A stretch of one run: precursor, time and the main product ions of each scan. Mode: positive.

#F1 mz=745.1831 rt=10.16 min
175.1326 7
389.2520 8
409.2688 7
438.2902 8
447.2930 8
467.3081 8
496.3306 7
679.4625 6
737.4996 8
745.1816 100

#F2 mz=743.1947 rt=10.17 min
117.0915 74
175.1335 97
186.1245 64
380.2460 74
438.2904 100
467.3077 77
496.3310 77
554.3685 77
563.3779 72
737.5037 74

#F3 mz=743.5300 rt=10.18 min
117.0908 69
175.1334 77
409.2655 72
447.2913 78
467.3106 100
496.3287 66
505.3360 61
563.3837 62
679.4635 58
737.5016 70

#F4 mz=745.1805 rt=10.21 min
117.0910 7
409.2687 8
438.2896 10
438.7885 7
447.2964 10
467.3094 10
496.3311 7
621.4178 7
679.4571 7
745.1811 100

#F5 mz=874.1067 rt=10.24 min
117.0911 6
447.2924 7
505.3363 7
563.3767 6
621.4196 7
679.4601 6
737.4999 4
795.5436 4
872.5970 12
874.1060 100

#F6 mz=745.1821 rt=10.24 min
117.0912 9
175.1322 7
380.2490 7
389.2526 7
409.2663 9
447.2929 8
467.3074 8
496.3277 8
737.5024 8
745.1819 100

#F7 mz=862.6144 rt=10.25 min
117.0911 100
175.1337 100
233.1749 62
389.2505 71
447.2932 77
505.3346 66
563.3769 61
621.4195 63
679.4622 63
737.5002 53

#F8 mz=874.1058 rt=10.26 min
117.0916 6
389.2520 5
447.2929 6
505.3372 6
563.3781 6
621.4178 6
679.4596 6
737.5004 6
872.5979 10
874.1060 100

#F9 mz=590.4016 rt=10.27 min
174.0733 6
175.0704 4
203.0938 4
232.1142 3
249.0600 5
389.2516 5
447.2954 6
505.3336 6
563.3743 4
590.4012 100

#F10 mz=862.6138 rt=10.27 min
117.0911 100
175.1335 91
233.1752 59
389.2519 67
447.2935 73
505.3337 64
563.3755 61
621.4188 67
679.4609 56
737.5037 54

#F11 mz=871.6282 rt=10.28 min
117.0913 94
175.1338 72
389.2509 74
447.2919 100
505.3350 94
563.3759 82
621.4197 95
679.4606 91
737.5002 82
795.5453 64

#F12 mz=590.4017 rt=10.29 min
174.0726 7
203.0941 6
232.1142 5
249.0632 5
365.1473 4
389.2516 4
447.2912 6
505.3363 4
563.3737 4
590.4005 100

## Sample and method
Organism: Homo sapiens
Acquired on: maXis
Preparation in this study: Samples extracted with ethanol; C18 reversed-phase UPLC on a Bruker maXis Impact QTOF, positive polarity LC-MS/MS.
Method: C18 RP-UPLC maXis Impact positive mode
Clinical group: healthy late preterm infant
Material: oral cavity swab
